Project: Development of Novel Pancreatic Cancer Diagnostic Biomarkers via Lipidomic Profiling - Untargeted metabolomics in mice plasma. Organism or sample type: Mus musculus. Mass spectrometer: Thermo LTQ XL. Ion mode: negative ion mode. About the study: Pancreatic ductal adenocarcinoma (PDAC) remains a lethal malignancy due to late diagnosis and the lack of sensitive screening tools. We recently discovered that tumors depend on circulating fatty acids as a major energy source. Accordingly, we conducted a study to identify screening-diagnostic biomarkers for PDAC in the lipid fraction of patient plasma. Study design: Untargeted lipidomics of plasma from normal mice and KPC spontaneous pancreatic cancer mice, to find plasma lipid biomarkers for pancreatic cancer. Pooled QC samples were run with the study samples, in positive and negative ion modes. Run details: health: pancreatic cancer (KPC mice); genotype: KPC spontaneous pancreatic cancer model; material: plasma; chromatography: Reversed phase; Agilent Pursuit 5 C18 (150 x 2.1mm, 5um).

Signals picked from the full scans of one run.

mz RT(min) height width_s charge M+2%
326.3 4.68 2.2e6 4 1 -
465.3 4.68 1.1e5 8 - -
299.3 4.71 2.8e5 4 - -
363.3 4.73 2.4e5 2 - -
113.0 4.74 4.6e5 5 - -
249.0 4.74 1.7e5 3 - -
377.3 4.75 4.5e5 4 - -
459.3 4.75 2.4e5 3 - -
340.3 4.77 1.1e7 5 1 2
296.3 4.77 5.7e6 5 1 -
339.2 4.77 2.5e5 3 - -
475.3 4.78 1.4e7 5 1 4
255.2 4.78 3.9e5 5 - -
431.3 4.78 2.8e5 4 - -
355.3 4.81 3.0e5 16 - -
374.2 4.81 2.7e5 4 - -
857.5 4.83 7.8e5 5 1 -
281.2 4.83 3.5e5 4 - -
115.3 4.83 2.8e5 7 - -
145.9 4.83 2.3e5 9 - -
313.3 4.83 2.2e5 9 - -
77.2 4.83 1.8e5 6 - -
465.3 4.83 5.8e5 5 - -
341.3 4.83 5.1e5 11 - -
355.3 4.83 4.4e5 10 - -
404.3 4.83 4.0e5 5 - -
327.3 4.83 3.9e5 12 - -
539.3 4.83 3.9e5 5 - -
369.3 4.83 3.5e5 16 - -
365.2 4.83 2.5e5 10 - -
883.5 4.86 3.7e5 6 1 -
191.0 4.88 9.2e5 4 - -
383.4 4.91 2.9e5 14 - -
247.1 4.91 2.5e5 3 - -
115.3 4.91 2.0e5 5 - -
173.0 4.91 1.6e5 4 - -
490.3 4.91 1.4e5 3 - -
375.3 4.98 7.6e5 5 - -
309.2 4.98 2.7e5 3 - -
411.3 4.99 4.6e5 5 - -
476.3 4.99 2.0e5 4 - -
391.3 4.99 1.1e7 5 1 5
379.3 4.99 8.1e5 6 - -
427.3 4.99 4.7e5 4 - -
377.3 5.00 2.6e6 6 1 -
897.5 5.00 2.6e5 4 - -
431.3 5.00 2.2e5 2 - -
489.3 5.01 1.4e6 4 1 -
354.3 5.01 9.7e5 4 - -
310.3 5.01 4.9e5 4 - -
402.3 5.04 2.7e5 5 - -
205.0 5.04 2.1e5 3 - -
355.3 5.04 1.5e5 4 - -
421.3 5.05 4.1e5 4 - -
309.2 5.05 1.1e5 2 - -
873.5 5.06 1.2e5 4 - -
417.3 5.07 5.7e5 3 - -
885.5 5.14 1.5e6 8 1 15
465.3 5.14 4.6e5 9 1 -
77.2 5.14 2.4e5 11 - -
93.4 5.14 2.2e5 11 - -
106.1 5.14 1.5e5 7 - -
93.4 5.14 1.5e5 3 - -
93.4 5.14 1.2e5 7 - -
115.3 5.16 3.3e5 11 - -
146.0 5.16 2.9e5 10 - -
115.3 5.16 2.2e5 24 - -
373.6 5.16 1.4e5 5 - -
489.3 5.18 2.2e6 4 1 -
354.3 5.18 2.1e6 4 1 -
503.3 5.26 1.2e7 5 1 4
324.3 5.26 3.5e6 6 - -
370.3 5.26 2.2e5 8 - -
459.3 5.26 1.6e5 3 - -
368.3 5.28 7.9e6 5 1 -
325.3 5.28 6.9e5 6 - -
145.9 5.29 2.3e5 17 - -
77.2 5.29 2.0e5 16 - -
402.3 5.31 5.4e5 4 - -
393.2 5.34 2.5e5 3 - -
367.2 5.35 4.9e5 3 - -
431.3 5.35 1.9e5 2 - -
353.3 5.36 4.4e5 3 - -
383.4 5.36 3.6e5 10 - -
355.3 5.36 3.4e5 6 - -
369.3 5.36 3.4e5 12 - -
397.4 5.36 3.1e5 11 - -
411.4 5.36 2.7e5 10 - -
321.3 5.36 2.0e5 7 - -
341.3 5.36 1.4e5 8 - -
327.3 5.36 1.3e5 2 - -
247.1 5.40 3.9e5 5 - -
285.2 5.42 9.5e4 2 - -
338.3 5.44 2.4e5 4 - -
901.5 5.45 2.9e5 4 1 -
473.3 5.45 2.7e5 3 - -
368.3 5.49 7.8e5 4 - -
459.3 5.49 3.0e5 3 - -
503.3 5.50 1.1e6 4 1 -
419.3 5.51 1.4e7 5 1 4
439.3 5.51 6.7e5 5 1 -
455.3 5.51 6.0e5 4 - -
337.3 5.51 3.4e5 6 - -
457.3 5.51 2.1e5 3 - -
324.3 5.51 1.7e5 3 - -
403.3 5.52 1.4e6 5 1 -
441.3 5.52 2.4e5 4 - -
370.3 5.55 1.5e5 3 - -
352.3 5.55 6.3e5 5 1 -
487.3 5.55 4.7e5 5 1 -
386.3 5.57 2.6e5 4 - -
342.3 5.57 1.0e5 2 - -
449.3 5.60 7.0e5 5 1 -
411.4 5.62 1.2e5 24 - -
425.4 5.62 9.2e4 27 - -
445.3 5.64 3.4e6 5 1 4
481.3 5.64 1.7e5 4 - -
383.4 5.67 1.2e5 15 - -
397.4 5.67 1.1e5 28 - -
369.3 5.67 1.0e5 14 - -
439.4 5.67 6.0e4 25 - -
433.3 5.69 4.0e5 5 1 -
402.3 5.69 1.0e5 4 - -
469.3 5.70 8.6e4 3 - -
686.5 5.70 7.8e4 3 - -
885.5 5.73 8.2e4 5 - -
419.3 5.75 9.0e4 4 - -
77.2 5.77 6.8e4 10 - -
93.4 5.77 6.2e4 10 - -
299.3 5.77 6.2e4 41 - -
355.3 5.77 5.7e4 4 - -
352.3 5.77 1.6e6 5 1 -
145.9 5.77 7.7e4 24 - -
487.3 5.78 1.1e6 4 1 -
115.3 5.78 9.4e4 15 - -
338.3 5.81 8.0e5 5 1 -
473.3 5.83 4.4e5 5 1 -
396.3 5.83 9.3e4 4 - -
531.4 5.84 1.2e5 5 - -
341.3 5.87 4.4e4 6 - -
250.1 5.87 6.8e4 13 - -
285.2 5.87 6.1e4 22 - -
271.2 5.88 5.4e4 14 - -
257.2 5.88 5.3e4 36 - -
355.3 5.88 4.6e4 3 - -
327.3 5.90 5.6e4 6 - -
313.3 5.92 5.4e4 13 - -
229.2 5.92 4.6e4 4 - -
398.3 5.95 1.1e5 4 - -
113.0 5.96 2.7e5 43 - -
729.6 5.96 2.4e5 6 1 -
719.6 5.96 2.3e5 6 1 -
139.0 5.96 5.5e4 20 - -
103.0 5.96 4.7e4 12 - -
699.6 5.99 1.1e5 6 1 -
316.9 5.99 4.4e4 4 - -
115.3 6.00 7.8e4 23 - -
709.6 6.00 6.5e4 4 - -
77.2 6.00 5.7e4 10 - -
181.0 6.00 5.2e4 17 - -
501.3 6.04 2.3e5 6 1 -
366.3 6.05 3.1e5 7 1 -
643.6 6.08 2.4e5 5 1 23
653.6 6.08 2.4e5 5 1 -
370.3 6.08 7.9e4 4 - -
415.3 6.08 6.9e4 3 - -
249.0 6.09 8.3e4 27 - -
243.2 6.11 4.1e4 8 - -
157.0 6.12 5.4e4 23 - -
380.4 6.16 1.0e6 5 1 -
515.4 6.16 6.5e5 5 1 -
398.3 6.16 2.3e5 5 - -
533.3 6.16 1.1e5 4 - -
383.4 6.16 4.9e4 5 - -
549.3 6.19 1.7e5 5 1 -
745.5 6.19 6.1e4 5 - -
414.3 6.20 2.7e5 5 1 -
370.3 6.20 1.1e5 5 - -
285.2 6.22 4.2e4 18 - -
229.2 6.23 5.1e4 19 - -
243.2 6.23 4.2e4 14 - -
313.3 6.24 3.5e4 12 - -
366.3 6.28 3.6e5 5 1 -
501.3 6.28 3.0e5 4 1 -
145.9 6.28 5.2e4 29 - -
77.2 6.28 4.5e4 19 - -
93.4 6.28 4.3e4 16 - -
327.3 6.28 4.0e4 8 - -
173.1 6.31 5.3e4 25 - -
139.0 6.31 2.8e4 5 - -
471.4 6.43 3.5e4 3 - -
380.4 6.44 1.7e6 6 1 3
515.4 6.44 1.1e6 5 1 5
336.4 6.45 4.5e4 5 - -
744.6 6.48 2.0e5 6 1 -
115.3 6.48 4.9e4 8 - -
800.5 6.49 6.6e4 7 - -
115.3 6.53 3.7e4 10 - -
138.0 6.57 2.6e4 9 - -
850.6 6.58 3.2e4 6 - -
